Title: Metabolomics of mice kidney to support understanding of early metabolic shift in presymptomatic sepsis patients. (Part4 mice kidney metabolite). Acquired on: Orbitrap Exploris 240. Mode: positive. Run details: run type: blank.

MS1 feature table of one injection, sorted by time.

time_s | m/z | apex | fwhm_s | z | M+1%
107 | 192.123 | 3.9e4 | 4 | - | -
107 | 79.956 | 1.3e5 | 154 | - | -
112 | 88.039 | 4.7e4 | 157 | - | -
113 | 159.013 | 1.1e5 | 41 | - | -
113 | 431.818 | 9.1e4 | 29 | 1 | 27
113 | 192.972 | 2.7e4 | 26 | - | -
113 | 258.901 | 2.5e4 | 44 | - | -
113 | 167.091 | 3.1e5 | 17 | 1 | 8
113 | 150.969 | 1.6e5 | 61 | - | -
113 | 173.961 | 5.0e4 | 39 | - | -
113 | 149.961 | 5.0e4 | 19 | - | -
113 | 75.044 | 4.3e4 | 18 | - | -
113 | 93.055 | 2.4e4 | 16 | - | -
113 | 178.123 | 2.3e4 | 7 | - | -
114 | 132.958 | 2.8e5 | 46 | - | -
114 | 295.892 | 4.4e4 | 50 | - | -
114 | 254.139 | 4.2e4 | 12 | - | -
114 | 163.977 | 3.9e4 | 24 | - | -
114 | 322.916 | 3.7e4 | 35 | - | -
114 | 119.070 | 3.0e4 | 16 | - | -
114 | 102.972 | 3.0e4 | 13 | - | -
114 | 258.251 | 2.4e4 | 195 | - | -
115 | 114.091 | 2.1e5 | 31 | - | -
115 | 225.126 | 3.5e4 | 11 | - | -
115 | 149.081 | 2.9e4 | 17 | - | -
115 | 429.824 | 2.5e4 | 36 | - | -
116 | 123.055 | 2.5e5 | 17 | - | -
117 | 189.073 | 1.4e5 | 16 | - | -
117 | 103.979 | 2.4e4 | 40 | - | -
118 | 146.118 | 1.3e5 | 16 | - | -
118 | 88.968 | 2.9e4 | 48 | - | -
118 | 294.920 | 2.6e4 | 91 | - | -
121 | 104.963 | 7.4e4 | 55 | - | -
124 | 74.096 | 2.1e5 | 10 | - | -
131 | 106.086 | 3.1e5 | 4 | - | -
131 | 88.076 | 2.4e5 | 91 | - | -
131 | 156.063 | 3.8e4 | 4 | - | -
133 | 123.055 | 2.5e5 | 288 | - | -
136 | 185.185 | 7.4e4 | 6 | - | -
142 | 97.966 | 4.4e4 | 123 | - | -
142 | 139.965 | 3.2e4 | 153 | - | -
143 | 152.107 | 3.3e4 | 31 | - | -
156 | 74.096 | 2.1e5 | 43 | - | -
158 | 104.071 | 2.0e5 | 5 | - | -
162 | 135.969 | 4.5e5 | 155 | - | -
162 | 164.948 | 6.2e4 | 187 | - | -
162 | 87.968 | 5.2e4 | 173 | - | -
162 | 107.974 | 5.2e4 | 111 | - | -
162 | 306.895 | 2.7e4 | 149 | - | -
162 | 99.964 | 2.2e4 | 52 | - | -
163 | 264.873 | 3.3e5 | 155 | 1 | 6
163 | 263.889 | 2.5e5 | 155 | - | -
163 | 318.792 | 6.7e4 | 155 | - | -
163 | 133.974 | 3.0e4 | 121 | - | -
169 | 314.314 | 3.6e4 | 218 | - | -
172 | 88.112 | 2.4e4 | 9 | - | -
176 | 192.159 | 5.1e4 | 5 | - | -
178 | 74.096 | 2.1e5 | 53 | - | -
178 | 114.091 | 1.9e5 | 29 | - | -
178 | 281.899 | 9.2e4 | 168 | - | -
187 | 114.066 | 9.9e4 | 7 | - | -
192 | 217.884 | 2.3e4 | 116 | - | -
194 | 72.937 | 7.2e4 | 176 | - | -
194 | 138.981 | 2.2e4 | 140 | - | -
194 | 464.723 | 5.8e4 | 147 | - | -
194 | 481.725 | 3.8e4 | 114 | - | -
200 | 265.889 | 5.0e4 | 155 | - | -
209 | 294.884 | 3.6e4 | 133 | - | -
212 | 136.953 | 6.7e4 | 117 | - | -
212 | 152.057 | 4.0e4 | 5 | - | -
214 | 266.873 | 2.8e4 | 155 | - | -
215 | 114.091 | 1.9e5 | 35 | - | -
218 | 261.894 | 3.4e4 | 153 | - | -
220 | 330.337 | 3.1e4 | 214 | - | -
220 | 180.967 | 3.0e4 | 106 | - | -
221 | 90.948 | 8.2e4 | 132 | - | -
221 | 137.970 | 7.5e4 | 168 | - | -
221 | 280.905 | 2.9e4 | 122 | - | -
223 | 114.066 | 9.0e4 | 6 | - | -
227 | 336.803 | 5.5e4 | 147 | - | -
231 | 88.076 | 2.1e5 | 36 | - | -
231 | 148.097 | 8.9e4 | 8 | - | -
233 | 235.894 | 2.5e4 | 124 | - | -
236 | 282.883 | 1.3e5 | 157 | - | -
236 | 262.878 | 4.3e4 | 154 | - | -
236 | 281.876 | 2.8e4 | 105 | - | -
237 | 314.850 | 2.7e4 | 154 | - | -
239 | 134.961 | 8.5e4 | 116 | - | -
239 | 221.113 | 3.4e4 | 7 | - | -
240 | 97.162 | 3.3e5 | 2 | - | -
240 | 159.946 | 4.1e4 | 116 | - | -
241 | 359.041 | 7.4e4 | 7 | - | -
241 | 360.025 | 7.4e4 | 7 | - | -
241 | 487.945 | 6.7e4 | 6 | - | -
241 | 578.323 | 4.8e4 | 4 | - | -
241 | 260.100 | 3.5e4 | 5 | - | -
241 | 373.218 | 3.3e4 | 4 | - | -
242 | 477.391 | 3.0e5 | 4 | - | -
242 | 337.241 | 2.1e5 | 4 | 1 | 12
242 | 478.398 | 1.8e5 | 3 | 1 | 20
242 | 114.091 | 1.7e5 | 6 | - | -
242 | 383.247 | 1.7e5 | 4 | 1 | 17
242 | 532.318 | 1.5e5 | 3 | 2 | 50
242 | 531.815 | 1.3e5 | 3 | - | -
242 | 382.239 | 1.3e5 | 5 | - | -
242 | 618.548 | 1.2e5 | 3 | 1 | 27
242 | 164.147 | 1.2e5 | 6 | - | -
242 | 813.624 | 1.0e5 | 3 | 1 | 51
242 | 505.357 | 6.9e4 | 3 | 2 | 33
242 | 483.172 | 6.2e4 | 5 | 1 | 20
242 | 531.315 | 6.1e4 | 4 | - | -
242 | 447.265 | 5.9e4 | 5 | - | -
242 | 240.094 | 5.3e4 | 5 | - | -
242 | 273.108 | 4.9e4 | 5 | - | -
242 | 516.348 | 4.9e4 | 3 | - | -
242 | 283.093 | 4.8e4 | 6 | - | -
242 | 515.846 | 4.6e4 | 3 | - | -
242 | 434.780 | 4.6e4 | 2 | - | -
242 | 718.473 | 4.0e4 | 3 | - | -
242 | 700.933 | 2.9e4 | 3 | - | -
242 | 499.373 | 2.8e4 | 4 | - | -
242 | 246.085 | 2.6e4 | 5 | - | -
242 | 405.022 | 2.5e4 | 6 | - | -
242 | 577.318 | 2.4e4 | 3 | - | -
242 | 345.244 | 2.3e4 | 3 | - | -
242 | 292.244 | 2.3e4 | 3 | - | -
242 | 119.959 | 1.3e5 | 3 | - | -
242 | 115.963 | 1.1e5 | 216 | - | -
242 | 476.384 | 9.9e4 | 4 | - | -
242 | 287.087 | 8.9e4 | 6 | - | -
242 | 143.162 | 7.6e4 | 6 | - | -
242 | 812.618 | 6.8e4 | 3 | - | -
242 | 504.855 | 5.6e4 | 3 | 1 | 40
242 | 617.542 | 5.4e4 | 4 | - | -
242 | 259.092 | 5.2e4 | 6 | - | -
242 | 673.476 | 4.8e4 | 3 | - | -
242 | 574.929 | 4.5e4 | 3 | - | -
242 | 504.352 | 4.5e4 | 3 | - | -
242 | 672.469 | 3.6e4 | 3 | - | -
242 | 264.071 | 3.2e4 | 6 | - | -
242 | 71.973 | 2.7e4 | 15 | - | -
242 | 717.466 | 2.7e4 | 4 | - | -
242 | 583.097 | 2.3e4 | 6 | - | -
243 | 241.083 | 1.4e5 | 6 | - | -
243 | 336.235 | 4.9e4 | 5 | - | -
243 | 132.065 | 4.0e4 | 10 | - | -
243 | 530.814 | 3.4e4 | 4 | - | -
243 | 308.249 | 3.1e4 | 6 | - | -
243 | 381.233 | 3.1e4 | 4 | - | -
243 | 528.170 | 2.8e4 | 4 | - | -
243 | 458.942 | 2.3e4 | 9 | - | -
243 | 811.618 | 2.3e4 | 3 | - | -
244 | 475.378 | 2.8e4 | 3 | - | -
244 | 163.140 | 2.6e4 | 5 | - | -
244 | 140.152 | 3.5e5 | 5 | - | -
244 | 94.147 | 1.9e5 | 5 | - | -
245 | 139.146 | 4.6e4 | 6 | - | -
245 | 93.140 | 2.4e4 | 5 | - | -
247 | 346.009 | 2.4e4 | 32 | - | -
248 | 97.966 | 2.3e4 | 82 | - | -
250 | 252.144 | 9.4e4 | 21 | - | -
250 | 163.940 | 8.9e4 | 121 | - | -
250 | 94.065 | 4.0e4 | 11 | - | -
250 | 181.951 | 3.3e4 | 122 | - | -
250 | 107.974 | 3.3e4 | 10 | - | -
251 | 162.956 | 2.0e5 | 127 | - | -
251 | 114.066 | 1.0e5 | 25 | - | -
251 | 96.982 | 4.4e4 | 52 | - | -
251 | 482.834 | 3.2e4 | 17 | - | -
251 | 505.830 | 2.5e4 | 23 | - | -
251 | 418.811 | 2.5e4 | 77 | - | -
252 | 484.828 | 1.0e5 | 53 | 1 | 19
252 | 81.954 | 4.3e4 | 70 | - | -
252 | 488.822 | 3.9e4 | 10 | - | -
252 | 481.725 | 3.3e4 | 18 | - | -
252 | 279.884 | 2.4e4 | 20 | - | -
252 | 98.980 | 2.4e4 | 42 | - | -
252 | 460.830 | 2.3e4 | 24 | - | -
252 | 309.870 | 2.2e4 | 12 | - | -
253 | 462.825 | 9.4e4 | 17 | - | -
253 | 470.812 | 6.6e4 | 26 | - | -
253 | 467.801 | 6.0e4 | 80 | - | -
253 | 381.801 | 5.4e4 | 85 | - | -
253 | 480.836 | 3.7e4 | 15 | - | -
253 | 240.123 | 2.7e4 | 11 | - | -
253 | 363.790 | 6.1e4 | 84 | - | -
253 | 294.908 | 3.8e4 | 48 | - | -
253 | 178.123 | 3.4e4 | 11 | - | -
254 | 148.977 | 1.8e5 | 83 | - | -
254 | 171.169 | 3.7e4 | 27 | - | -
254 | 463.808 | 2.8e4 | 13 | - | -
254 | 489.806 | 2.3e4 | 11 | - | -
255 | 74.096 | 4.1e5 | 7 | 1 | 6
255 | 103.050 | 9.2e4 | 13 | - | -
255 | 162.112 | 2.4e4 | 85 | - | -
255 | 76.039 | 2.4e4 | 89 | - | -
255 | 127.073 | 2.3e4 | 15 | - | -
256 | 254.139 | 1.2e5 | 6 | 1 | 13
256 | 266.912 | 2.4e4 | 64 | - | -
256 | 509.720 | 2.3e4 | 30 | - | -
256 | 277.201 | 2.7e4 | 243 | - | -
257 | 137.046 | 9.4e4 | 36 | - | -
257 | 125.032 | 2.8e4 | 14 | - | -
257 | 120.058 | 2.4e4 | 4 | - | -
258 | 118.966 | 1.7e5 | 45 | - | -
258 | 75.969 | 5.6e4 | 64 | - | -
258 | 279.055 | 4.2e4 | 5 | - | -
258 | 400.801 | 4.0e4 | 61 | - | -
258 | 102.972 | 3.8e4 | 15 | - | -
258 | 165.055 | 3.8e4 | 7 | - | -
258 | 324.053 | 3.5e4 | 6 | - | -
258 | 69.045 | 4.9e5 | 3 | - | -
258 | 246.862 | 5.9e4 | 243 | - | -
258 | 114.055 | 5.8e4 | 245 | - | -
258 | 277.881 | 3.3e4 | 78 | - | -
258 | 271.871 | 2.6e4 | 78 | - | -
259 | 283.900 | 2.5e4 | 50 | - | -
260 | 260.878 | 3.2e4 | 64 | - | -
260 | 142.097 | 2.9e4 | 9 | - | -
260 | 267.896 | 2.3e4 | 58 | - | -
261 | 114.066 | 1.2e5 | 53 | - | -
261 | 119.070 | 6.5e4 | 12 | - | -
261 | 181.026 | 6.0e4 | 4 | - | -
261 | 75.044 | 1.0e5 | 14 | - | -
261 | 149.081 | 8.4e4 | 11 | - | -
261 | 124.039 | 3.9e4 | 27 | - | -
261 | 205.047 | 3.5e4 | 11 | - | -
261 | 101.107 | 3.5e4 | 13 | - | -
261 | 166.107 | 2.8e4 | 3 | - | -
261 | 161.096 | 2.5e4 | 79 | - | -
262 | 146.118 | 4.3e5 | 9 | 1 | 9
262 | 93.055 | 4.7e4 | 14 | - | -
262 | 184.118 | 4.4e4 | 11 | - | -
263 | 152.107 | 4.7e5 | 7 | 1 | 10
263 | 72.044 | 5.9e4 | 81 | - | -
263 | 166.987 | 2.3e4 | 67 | - | -
264 | 150.091 | 3.8e4 | 8 | - | -
265 | 136.076 | 2.7e4 | 242 | - | -
267 | 100.039 | 2.7e4 | 48 | - | -
267 | 225.126 | 2.4e4 | 21 | - | -
268 | 192.159 | 2.9e4 | 12 | - | -
270 | 107.974 | 2.2e4 | 24 | - | -
272 | 143.081 | 2.4e4 | 79 | - | -
272 | 511.200 | 6.5e4 | 2 | - | -
272 | 513.678 | 3.0e4 | 4 | - | -
272 | 206.121 | 2.3e4 | 11 | - | -
273 | 117.055 | 1.3e5 | 37 | - | -
274 | 152.071 | 4.6e4 | 86 | - | -
276 | 130.050 | 4.4e4 | 81 | - | -
276 | 268.154 | 4.2e4 | 13 | - | -
277 | 192.972 | 3.4e4 | 80 | - | -
277 | 306.895 | 2.2e4 | 53 | - | -
277 | 295.892 | 5.9e4 | 81 | - | -
277 | 241.128 | 2.7e4 | 14 | - | -
278 | 88.076 | 2.5e5 | 37 | - | -
279 | 112.050 | 1.1e5 | 25 | - | -
279 | 150.055 | 3.0e4 | 28 | - | -
279 | 96.044 | 1.9e5 | 77 | - | -
279 | 210.112 | 1.8e5 | 9 | 1 | 11
279 | 266.139 | 4.3e4 | 16 | - | -
280 | 136.062 | 1.4e5 | 36 | - | -
280 | 189.087 | 7.5e4 | 3 | - | -
281 | 202.180 | 2.6e5 | 8 | 1 | 13
281 | 149.081 | 1.3e5 | 4 | - | -
281 | 166.107 | 7.8e4 | 3 | - | -
281 | 168.065 | 6.3e4 | 50 | - | -
281 | 171.063 | 6.3e4 | 3 | - | -
281 | 166.086 | 3.8e4 | 28 | - | -
281 | 109.076 | 3.3e4 | 35 | - | -
282 | 431.819 | 7.6e4 | 74 | - | -
282 | 485.811 | 5.7e4 | 83 | - | -
282 | 152.057 | 3.2e4 | 20 | - | -
282 | 282.170 | 3.1e4 | 13 | - | -
282 | 124.097 | 2.9e4 | 23 | - | -
283 | 252.123 | 1.6e5 | 9 | 1 | 19
283 | 97.040 | 3.1e4 | 87 | - | -
283 | 326.269 | 2.6e4 | 90 | - | -
284 | 74.096 | 3.0e5 | 20 | - | -
284 | 250.144 | 1.5e5 | 9 | 1 | 17
284 | 129.052 | 2.6e4 | 20 | - | -
285 | 139.050 | 8.7e4 | 20 | - | -
285 | 121.040 | 4.6e4 | 17 | - | -
285 | 163.061 | 3.1e4 | 12 | - | -
285 | 158.154 | 1.5e5 | 14 | 1 | 10
285 | 123.092 | 1.1e5 | 20 | - | -
285 | 172.170 | 7.9e4 | 9 | - | -
285 | 135.044 | 5.5e4 | 7 | - | -
286 | 237.221 | 2.8e4 | 243 | - | -
287 | 103.979 | 4.5e4 | 127 | - | -
287 | 264.123 | 3.2e4 | 7 | - | -
288 | 158.081 | 2.7e4 | 11 | - | -
289 | 236.128 | 3.1e5 | 11 | 1 | 15
289 | 170.081 | 5.8e4 | 20 | - | -
289 | 178.107 | 2.6e4 | 4 | - | -
290 | 89.071 | 6.8e4 | 176 | - | -
290 | 192.087 | 4.1e4 | 11 | - | -
292 | 217.068 | 1.1e5 | 18 | - | -
292 | 163.123 | 2.5e4 | 13 | - | -
293 | 218.139 | 2.3e4 | 9 | - | -
294 | 177.076 | 7.6e4 | 17 | - | -
295 | 87.044 | 5.8e4 | 113 | - | -
295 | 160.108 | 3.8e4 | 12 | - | -
297 | 238.144 | 2.9e5 | 14 | - | -
297 | 135.102 | 5.6e4 | 3 | - | -
297 | 81.070 | 5.6e4 | 4 | - | -
297 | 117.091 | 3.4e4 | 3 | - | -
297 | 157.047 | 3.3e4 | 12 | - | -
297 | 99.080 | 2.4e4 | 4 | - | -
298 | 178.123 | 1.2e5 | 11 | - | -
298 | 280.154 | 2.8e4 | 19 | - | -
298 | 145.967 | 2.6e4 | 72 | - | -
298 | 74.060 | 2.5e5 | 69 | - | -
298 | 159.013 | 1.0e5 | 112 | - | -
298 | 168.102 | 3.7e4 | 13 | - | -
298 | 187.058 | 2.8e4 | 13 | - | -
299 | 269.248 | 3.9e4 | 243 | - | -
301 | 294.920 | 3.0e4 | 81 | - | -
301 | 156.138 | 3.0e4 | 18 | - | -
301 | 129.054 | 2.4e4 | 20 | - | -
301 | 495.741 | 2.3e4 | 77 | - | -
301 | 69.045 | 5.1e5 | 47 | - | -
301 | 241.216 | 2.9e4 | 243 | - | -
301 | 194.113 | 2.6e4 | 11 | - | -
302 | 269.211 | 2.3e4 | 243 | - | -
303 | 282.170 | 6.6e4 | 7 | - | -
303 | 199.128 | 6.3e4 | 2 | - | -
303 | 254.139 | 5.5e4 | 19 | - | -
303 | 181.107 | 4.0e4 | 12 | - | -
306 | 187.096 | 2.4e4 | 23 | - | -
306 | 114.066 | 1.1e5 | 4 | - | -
306 | 129.055 | 2.2e4 | 8 | - | -
307 | 160.990 | 2.8e4 | 4 | - | -
307 | 149.074 | 2.5e4 | 7 | - | -
308 | 281.912 | 4.9e4 | 56 | - | -
309 | 89.060 | 5.0e5 | 11 | - | -
309 | 173.078 | 1.2e5 | 9 | - | -
309 | 168.123 | 9.0e4 | 10 | - | -
309 | 217.106 | 2.8e4 | 5 | - | -
309 | 166.050 | 2.8e4 | 41 | - | -
309 | 297.061 | 2.3e4 | 4 | - | -
309 | 182.058 | 2.3e4 | 10 | - | -
310 | 431.778 | 2.9e4 | 81 | - | -
310 | 212.149 | 2.5e4 | 4 | - | -
311 | 236.128 | 2.6e5 | 9 | 1 | 17
311 | 187.155 | 4.7e4 | 7 | - | -
311 | 129.053 | 2.5e4 | 10 | - | -
311 | 248.901 | 4.5e4 | 84 | - | -
312 | 99.044 | 2.6e5 | 4 | - | -
312 | 71.049 | 5.6e4 | 7 | - | -
313 | 113.071 | 3.4e4 | 48 | - | -
313 | 127.015 | 3.1e4 | 7 | - | -
314 | 95.085 | 3.3e4 | 43 | - | -
315 | 261.074 | 3.9e4 | 22 | - | -
316 | 264.159 | 5.1e4 | 4 | - | -
316 | 165.031 | 2.4e5 | 8 | - | -
316 | 282.114 | 1.9e5 | 4 | 2 | 25
316 | 563.222 | 6.3e4 | 4 | - | -
316 | 134.997 | 2.3e4 | 45 | - | -
317 | 245.100 | 5.1e5 | 7 | 1 | 9
317 | 114.066 | 1.2e5 | 22 | - | -
317 | 240.144 | 1.2e5 | 7 | - | -
317 | 152.057 | 9.6e4 | 7 | - | -
317 | 129.055 | 2.9e4 | 14 | - | -
317 | 169.097 | 2.2e4 | 70 | - | -
318 | 131.070 | 1.0e5 | 33 | - | -
318 | 116.107 | 3.4e4 | 56 | - | -
318 | 254.160 | 3.1e4 | 22 | - | -
319 | 115.037 | 4.5e4 | 52 | - | -
319 | 184.060 | 3.3e4 | 15 | - | -
319 | 70.048 | 2.6e4 | 87 | - | -
319 | 198.185 | 4.0e4 | 244 | - | -
320 | 122.096 | 8.5e4 | 9 | - | -
320 | 203.102 | 5.1e4 | 3 | - | -
320 | 142.086 | 3.3e4 | 26 | - | -
320 | 272.258 | 2.2e4 | 242 | - | -
322 | 175.096 | 3.4e4 | 20 | - | -
322 | 517.778 | 3.3e4 | 38 | - | -
322 | 278.889 | 4.9e4 | 51 | - | -
322 | 167.972 | 2.6e4 | 65 | - | -
322 | 481.818 | 2.4e4 | 54 | - | -
322 | 100.932 | 2.4e4 | 87 | - | -
322 | 125.071 | 2.2e4 | 89 | - | -
323 | 74.096 | 3.3e5 | 49 | - | -
323 | 250.144 | 3.0e5 | 6 | 1 | 13
323 | 113.060 | 1.9e5 | 85 | - | -
323 | 276.108 | 1.7e5 | 10 | 1 | 12
323 | 181.987 | 4.4e4 | 43 | - | -
323 | 149.985 | 2.6e4 | 42 | - | -
324 | 101.060 | 6.6e4 | 28 | - | -
324 | 132.138 | 4.7e4 | 10 | - | -
324 | 186.076 | 4.3e4 | 9 | - | -
324 | 185.092 | 3.7e4 | 7 | - | -
324 | 148.973 | 3.5e4 | 44 | - | -
324 | 370.295 | 2.4e4 | 243 | - | -
324 | 175.090 | 4.0e4 | 243 | - | -
325 | 268.104 | 3.6e5 | 6 | 1 | 12
325 | 314.850 | 6.7e4 | 55 | - | -
325 | 247.115 | 3.5e4 | 8 | - | -
325 | 122.974 | 3.5e4 | 64 | - | -
325 | 170.129 | 2.7e4 | 8 | - | -
